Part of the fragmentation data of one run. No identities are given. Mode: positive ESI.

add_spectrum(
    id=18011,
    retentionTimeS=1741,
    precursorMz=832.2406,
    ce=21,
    peaks={90.0464: 52, 99.9377: 52, 149.0451: 68, 172.8532: 62, 205.0282: 61, 221.0847: 168, 239.0948: 104, 281.0514: 161, 285.0092: 65, 299.0607: 128, 355.0706: 525, 359.0288: 73, 364.3481: 58, 379.3744: 61, 403.4843: 53, 415.0376: 92, 445.9178: 68, 503.1072: 106, 764.7803: 61, 832.2399: 1000}
)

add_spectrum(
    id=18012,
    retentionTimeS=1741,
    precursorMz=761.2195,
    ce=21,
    peaks={83.8961: 84, 113.9738: 96, 174.8806: 78, 175.8553: 88, 184.0734: 353, 234.1113: 78, 300.0624: 82, 416.7232: 94, 417.0327: 87, 427.4652: 89, 679.8141: 85, 761.2184: 1000}
)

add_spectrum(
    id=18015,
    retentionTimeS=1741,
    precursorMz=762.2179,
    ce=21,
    peaks={233.0082: 135, 266.9949: 129, 361.0262: 191, 378.7666: 132, 544.2331: 137, 762.2158: 1000}
)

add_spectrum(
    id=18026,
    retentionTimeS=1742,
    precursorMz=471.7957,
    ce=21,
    peaks={84.0080: 887, 126.9396: 999, 247.7238: 982, 316.0732: 1000, 468.0169: 929}
)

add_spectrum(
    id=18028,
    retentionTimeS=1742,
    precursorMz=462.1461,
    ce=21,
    peaks={62.0192: 849, 89.9509: 835, 98.9150: 1000, 216.0639: 875, 288.0854: 812, 453.4857: 932}
)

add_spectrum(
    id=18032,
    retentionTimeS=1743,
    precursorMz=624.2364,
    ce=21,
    peaks={113.1149: 590, 221.0844: 637, 239.0952: 930, 369.1236: 1000, 377.9721: 548, 624.2358: 1000}
)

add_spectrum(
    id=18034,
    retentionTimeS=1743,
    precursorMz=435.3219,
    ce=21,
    peaks={63.9696: 1000, 131.9141: 980, 175.8044: 925, 264.8773: 939, 352.7033: 937, 376.7299: 917}
)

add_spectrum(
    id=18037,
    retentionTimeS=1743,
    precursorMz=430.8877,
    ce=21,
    peaks={98.9841: 402, 100.9913: 322, 101.0883: 286, 137.1654: 282, 139.1491: 311, 156.0429: 313, 158.9640: 1000, 208.9533: 320, 337.3347: 314}
)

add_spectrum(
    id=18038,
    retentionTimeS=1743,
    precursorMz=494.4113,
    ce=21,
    peaks={134.8701: 151, 200.0628: 159, 203.0850: 1000, 213.0401: 176, 278.2509: 184, 393.1304: 152, 425.2814: 167}
)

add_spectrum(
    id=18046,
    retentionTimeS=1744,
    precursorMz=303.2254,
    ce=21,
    peaks={102.1279: 491, 203.0849: 1000, 234.7362: 149, 244.0897: 158, 252.8647: 153}
)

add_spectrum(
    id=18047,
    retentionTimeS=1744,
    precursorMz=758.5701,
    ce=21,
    peaks={149.0448: 208, 167.0554: 124, 221.0844: 276, 225.0424: 160, 239.0950: 218, 281.0514: 516, 285.0097: 98, 299.0613: 1000, 300.0615: 196, 341.0180: 150, 342.0181: 90, 355.0703: 282, 356.0716: 122, 359.0287: 596, 360.0292: 76, 415.0367: 389, 416.0364: 144, 429.0880: 409, 430.0886: 107, 499.0750: 90, 503.1064: 282, 504.1088: 99}
)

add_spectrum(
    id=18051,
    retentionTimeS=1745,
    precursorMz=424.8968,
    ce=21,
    peaks={88.9725: 260, 90.9765: 403, 144.9256: 287, 158.9642: 1000, 166.0663: 245, 171.1884: 322, 171.1976: 273, 307.1000: 286, 424.8958: 720}
)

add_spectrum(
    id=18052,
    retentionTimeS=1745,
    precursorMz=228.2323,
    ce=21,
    peaks={63.9914: 76, 76.0564: 64, 91.0097: 62, 126.1029: 64, 205.9358: 60, 228.2322: 1000}
)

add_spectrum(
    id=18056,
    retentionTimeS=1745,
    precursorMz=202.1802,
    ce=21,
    peaks={155.9176: 167, 170.1540: 377, 184.1697: 1000, 196.1209: 174, 202.1803: 698}
)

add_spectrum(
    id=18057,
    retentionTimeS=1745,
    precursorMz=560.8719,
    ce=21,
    peaks={158.9639: 152, 203.0850: 1000, 277.1775: 131, 304.1624: 149, 343.3059: 145, 425.9833: 135, 431.8773: 136}
)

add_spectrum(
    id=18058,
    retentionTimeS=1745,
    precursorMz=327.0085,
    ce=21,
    peaks={53.2330: 162, 54.1921: 170, 75.0872: 167, 94.4688: 164, 94.7163: 166, 102.5144: 154, 138.6002: 189, 203.0858: 1000, 256.4607: 165, 308.4243: 163}
)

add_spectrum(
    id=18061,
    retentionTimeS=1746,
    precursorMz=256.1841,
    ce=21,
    peaks={65.0849: 15, 66.9015: 15, 73.9795: 17, 155.9627: 17, 194.0094: 112, 197.8349: 16, 256.1841: 1000}
)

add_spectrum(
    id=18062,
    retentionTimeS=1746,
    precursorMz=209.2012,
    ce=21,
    peaks={127.9398: 19, 149.0232: 23, 203.0169: 19, 209.2011: 1000}
)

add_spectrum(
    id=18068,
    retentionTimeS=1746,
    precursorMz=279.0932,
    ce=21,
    peaks={57.0700: 95, 149.0232: 1000, 151.1709: 77, 160.8992: 94, 167.0337: 287, 202.0777: 495, 203.0807: 120, 223.0746: 101, 279.0934: 529}
)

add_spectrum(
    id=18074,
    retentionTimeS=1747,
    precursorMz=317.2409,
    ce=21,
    peaks={65.0651: 164, 77.9030: 197, 102.1278: 684, 202.0776: 1000, 203.0819: 255, 207.7917: 171, 209.8735: 174, 289.1428: 176, 299.1625: 241}
)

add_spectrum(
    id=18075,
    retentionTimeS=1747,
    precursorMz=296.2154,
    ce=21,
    peaks={90.9765: 86, 111.0652: 59, 125.1076: 189, 202.0775: 431, 207.1854: 404, 296.2154: 1000}
)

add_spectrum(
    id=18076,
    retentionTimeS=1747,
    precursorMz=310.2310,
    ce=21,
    peaks={99.1098: 140, 154.1492: 156, 155.0211: 124, 202.0777: 865, 203.0845: 165, 207.1848: 221, 310.2313: 1000}
)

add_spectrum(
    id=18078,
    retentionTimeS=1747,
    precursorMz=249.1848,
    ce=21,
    peaks={135.9113: 140, 145.8311: 135, 148.1471: 151, 153.8746: 136, 179.1628: 144, 202.0776: 1000, 249.1845: 625}
)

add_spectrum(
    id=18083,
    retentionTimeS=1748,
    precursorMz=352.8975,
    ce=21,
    peaks={59.0489: 186, 74.0147: 245, 100.0728: 221, 145.8363: 187, 170.8408: 210, 202.0783: 1000, 202.2462: 242, 215.0926: 206, 232.9354: 206, 238.9769: 205, 245.8980: 209, 298.2272: 241}
)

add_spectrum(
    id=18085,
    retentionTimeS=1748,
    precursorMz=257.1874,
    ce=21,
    peaks={62.9128: 103, 149.8789: 119, 202.0777: 586, 203.0827: 196, 243.0706: 117, 257.1879: 1000}
)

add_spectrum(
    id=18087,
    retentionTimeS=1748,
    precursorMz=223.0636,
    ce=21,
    peaks={49.9559: 189, 89.0180: 259, 99.0636: 201, 149.0232: 265, 202.0776: 1000, 223.0637: 976}
)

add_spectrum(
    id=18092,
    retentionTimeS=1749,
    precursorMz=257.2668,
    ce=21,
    peaks={102.1281: 63, 131.1234: 82, 189.0712: 71, 220.1332: 79, 220.1471: 75, 257.2671: 1000}
)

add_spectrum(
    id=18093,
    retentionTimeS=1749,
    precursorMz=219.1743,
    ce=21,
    peaks={141.8805: 55, 157.1885: 58, 203.0849: 518, 219.1743: 1000}
)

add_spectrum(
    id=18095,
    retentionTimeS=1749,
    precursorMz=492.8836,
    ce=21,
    peaks={102.1277: 1000, 103.1212: 118, 127.1009: 102, 158.9643: 129, 181.9654: 87, 261.8175: 99, 377.3149: 83, 391.1118: 94, 426.4541: 89, 490.5626: 96, 492.8837: 124}
)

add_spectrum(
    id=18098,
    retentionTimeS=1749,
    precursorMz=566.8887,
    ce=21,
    peaks={180.7971: 98, 203.0854: 1000, 337.3251: 116, 474.9567: 113}
)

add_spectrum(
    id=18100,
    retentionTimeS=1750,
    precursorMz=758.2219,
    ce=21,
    peaks={149.0449: 86, 167.0551: 87, 221.0844: 80, 225.0430: 33, 239.0948: 83, 281.0512: 135, 299.0620: 325, 341.0172: 48, 344.9765: 52, 355.0705: 115, 359.0281: 192, 415.0367: 164, 426.9416: 31, 429.0878: 133, 503.1082: 127, 572.9447: 29, 697.9640: 25, 758.2211: 1000}
)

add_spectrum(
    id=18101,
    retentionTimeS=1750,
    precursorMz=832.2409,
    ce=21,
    peaks={90.1008: 45, 119.1572: 41, 221.0842: 145, 238.3023: 47, 239.0954: 96, 281.0516: 71, 299.0620: 148, 355.0697: 415, 359.0284: 75, 415.0370: 78, 429.0885: 54, 456.1880: 44, 503.1085: 58, 773.3907: 54, 832.2390: 1000}
)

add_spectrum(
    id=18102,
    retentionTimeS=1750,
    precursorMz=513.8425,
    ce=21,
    peaks={73.0074: 966, 130.0061: 957, 250.7540: 905, 251.1871: 899, 286.0931: 1000, 307.0709: 965, 482.8736: 979}
)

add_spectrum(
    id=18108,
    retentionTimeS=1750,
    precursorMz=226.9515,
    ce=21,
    peaks={51.0425: 127, 90.9767: 387, 154.1594: 126, 173.2057: 114, 203.0852: 1000}
)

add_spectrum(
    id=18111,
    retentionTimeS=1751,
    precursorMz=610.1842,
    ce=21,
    peaks={126.9255: 77, 131.1182: 86, 172.8315: 78, 221.0846: 98, 239.0950: 135, 281.0509: 123, 299.0626: 130, 355.0702: 788, 429.8401: 76, 610.1835: 1000}
)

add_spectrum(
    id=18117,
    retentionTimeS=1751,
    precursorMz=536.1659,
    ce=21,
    peaks={61.0799: 289, 164.0726: 267, 281.0506: 434, 299.0621: 559, 415.0370: 479, 536.1644: 1000}
)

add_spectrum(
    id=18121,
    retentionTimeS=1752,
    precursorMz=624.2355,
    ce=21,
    peaks={100.9803: 335, 156.0347: 350, 221.0844: 551, 278.2041: 364, 295.1037: 725, 426.2102: 303, 624.2360: 1000}
)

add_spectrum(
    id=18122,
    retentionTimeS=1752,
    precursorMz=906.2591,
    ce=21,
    peaks={146.8458: 184, 153.8851: 202, 167.0553: 198, 194.1804: 191, 201.0566: 182, 281.0513: 214, 355.0707: 232, 429.0876: 299, 595.8339: 252, 906.2616: 1000}
)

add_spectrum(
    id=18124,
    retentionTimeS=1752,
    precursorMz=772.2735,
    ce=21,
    peaks={104.9596: 432, 154.0479: 405, 239.0956: 535, 346.3835: 449, 359.6833: 457, 383.6852: 458, 691.0965: 435, 772.2726: 1000}
)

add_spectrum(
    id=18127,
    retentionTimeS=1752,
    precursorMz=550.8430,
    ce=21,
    peaks={203.0855: 1000, 249.8771: 174, 442.5430: 165, 467.0167: 175, 473.8606: 166, 486.5092: 196}
)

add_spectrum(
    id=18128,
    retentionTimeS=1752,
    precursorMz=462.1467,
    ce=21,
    peaks={63.0643: 130, 118.9104: 156, 123.8947: 132, 203.0855: 1000, 261.2649: 130, 314.7727: 159}
)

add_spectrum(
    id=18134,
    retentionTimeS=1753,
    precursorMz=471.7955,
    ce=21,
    peaks={76.9847: 138, 178.0394: 144, 183.9363: 132, 203.0853: 1000, 372.1812: 166, 449.1927: 138}
)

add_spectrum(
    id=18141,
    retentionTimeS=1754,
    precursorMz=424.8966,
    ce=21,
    peaks={58.0569: 160, 116.9813: 181, 158.0527: 176, 158.9642: 783, 159.0853: 198, 203.0850: 1000, 244.8062: 160, 298.3374: 171, 300.0812: 172, 358.1575: 156, 424.8969: 385}
)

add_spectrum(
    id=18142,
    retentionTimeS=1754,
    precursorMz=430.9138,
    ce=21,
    peaks={74.0957: 184, 101.0774: 188, 129.0775: 214, 158.9642: 673, 203.0854: 1000, 312.2273: 211}
)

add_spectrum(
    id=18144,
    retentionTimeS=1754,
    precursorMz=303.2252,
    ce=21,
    peaks={61.0683: 596, 102.1277: 1000, 124.1620: 570, 277.1400: 617}
)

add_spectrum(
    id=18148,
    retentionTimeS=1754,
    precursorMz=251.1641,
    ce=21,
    peaks={203.0849: 1000, 223.0756: 199, 251.1639: 777}
)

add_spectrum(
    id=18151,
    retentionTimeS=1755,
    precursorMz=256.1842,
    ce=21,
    peaks={63.9149: 16, 111.9767: 18, 181.9642: 18, 194.0090: 144, 203.0858: 96, 256.1841: 1000}
)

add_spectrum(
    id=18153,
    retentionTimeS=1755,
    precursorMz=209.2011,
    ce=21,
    peaks={62.9191: 21, 167.8824: 22, 209.2011: 1000}
)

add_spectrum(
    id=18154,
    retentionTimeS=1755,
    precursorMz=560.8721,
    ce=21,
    peaks={69.0337: 154, 110.8689: 142, 141.9206: 154, 142.0249: 158, 158.9640: 204, 203.0851: 1000, 297.0465: 143, 303.7630: 132, 463.7376: 153, 465.4108: 159}
)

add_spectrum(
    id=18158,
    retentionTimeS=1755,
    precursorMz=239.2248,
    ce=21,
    peaks={102.1277: 1000, 150.9422: 402, 202.0899: 609, 224.2115: 429}
)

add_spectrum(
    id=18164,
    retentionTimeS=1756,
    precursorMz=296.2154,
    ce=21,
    peaks={85.0103: 61, 90.9767: 72, 107.0713: 60, 125.1073: 242, 187.9802: 61, 203.0859: 286, 207.1852: 420, 296.2155: 1000}
)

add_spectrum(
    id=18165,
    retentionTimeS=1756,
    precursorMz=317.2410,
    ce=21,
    peaks={87.8734: 197, 90.8889: 169, 97.1363: 167, 102.1278: 698, 113.8596: 165, 203.0854: 1000, 299.1621: 192}
)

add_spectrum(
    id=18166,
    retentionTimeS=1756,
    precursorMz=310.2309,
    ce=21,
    peaks={51.9672: 153, 68.9649: 167, 125.1074: 160, 157.0881: 153, 207.1858: 548, 269.2885: 187, 310.2309: 1000}
)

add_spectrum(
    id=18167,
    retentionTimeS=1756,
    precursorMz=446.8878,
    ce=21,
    peaks={81.9724: 796, 94.0168: 660, 114.8585: 839, 149.0231: 1000, 162.1899: 728, 328.3829: 718, 423.2668: 684, 434.8333: 715}
)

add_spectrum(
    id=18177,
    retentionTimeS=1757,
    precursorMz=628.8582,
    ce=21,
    peaks={91.0431: 147, 203.0857: 1000, 291.9261: 163, 322.2686: 138, 326.6692: 150, 330.8387: 154, 356.9086: 153, 594.1924: 140, 613.6112: 155}
)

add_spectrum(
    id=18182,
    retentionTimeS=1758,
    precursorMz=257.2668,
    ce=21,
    peaks={126.1170: 95, 184.2043: 81, 257.2669: 1000}
)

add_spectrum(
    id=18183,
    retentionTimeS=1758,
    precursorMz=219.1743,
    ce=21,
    peaks={86.0523: 73, 87.8713: 80, 145.0268: 69, 182.8252: 63, 203.0856: 455, 214.0304: 75, 219.1742: 1000}
)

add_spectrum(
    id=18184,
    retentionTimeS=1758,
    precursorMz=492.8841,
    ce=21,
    peaks={64.9777: 73, 79.8976: 60, 102.1277: 1000, 158.9643: 154, 179.0537: 63, 234.9500: 69, 248.9508: 70, 276.1494: 74, 283.0818: 60, 288.9213: 62, 356.9079: 78, 492.8848: 85}
)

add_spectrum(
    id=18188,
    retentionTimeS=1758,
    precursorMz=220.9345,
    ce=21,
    peaks={90.9766: 1000, 100.0680: 361, 136.8190: 418, 178.2299: 412}
)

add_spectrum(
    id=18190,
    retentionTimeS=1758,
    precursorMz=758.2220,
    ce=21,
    peaks={149.0449: 80, 167.0553: 61, 221.0842: 86, 225.9728: 25, 239.0950: 63, 281.0509: 109, 285.0101: 30, 295.1033: 28, 299.0616: 354, 341.0187: 50, 342.6662: 25, 344.9774: 54, 355.0706: 143, 359.0286: 192, 415.0365: 135, 415.6591: 26, 429.0879: 147, 503.1071: 105, 594.9952: 34, 758.2219: 1000}
)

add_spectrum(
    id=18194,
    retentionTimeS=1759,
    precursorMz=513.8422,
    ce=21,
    peaks={202.0776: 1000, 203.0854: 265, 265.0826: 173, 282.0505: 212, 299.7598: 216}
)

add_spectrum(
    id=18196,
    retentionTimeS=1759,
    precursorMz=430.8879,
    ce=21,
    peaks={65.8923: 180, 98.9842: 225, 107.0243: 189, 158.9640: 894, 202.0779: 1000, 203.0872: 198, 208.9524: 191}
)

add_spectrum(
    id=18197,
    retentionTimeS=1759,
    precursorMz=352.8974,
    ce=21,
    peaks={74.0284: 214, 93.0453: 210, 117.9859: 209, 202.0782: 1000, 202.0886: 255, 203.0850: 410}
)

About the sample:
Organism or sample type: Homo sapiens; human cytomegalovirus
MS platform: Thermo Orbitrap Exploris 240
Preparation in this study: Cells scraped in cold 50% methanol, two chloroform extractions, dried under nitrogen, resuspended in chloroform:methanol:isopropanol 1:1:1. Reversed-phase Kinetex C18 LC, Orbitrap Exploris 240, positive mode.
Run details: time: 72 hours post infection; treatment: HCMV infection with vehicle (water); method: positive mode, reversed phase C18; material: cultured primary fibroblast cells; strain: primary human foreskin fibroblasts (HFF)
Data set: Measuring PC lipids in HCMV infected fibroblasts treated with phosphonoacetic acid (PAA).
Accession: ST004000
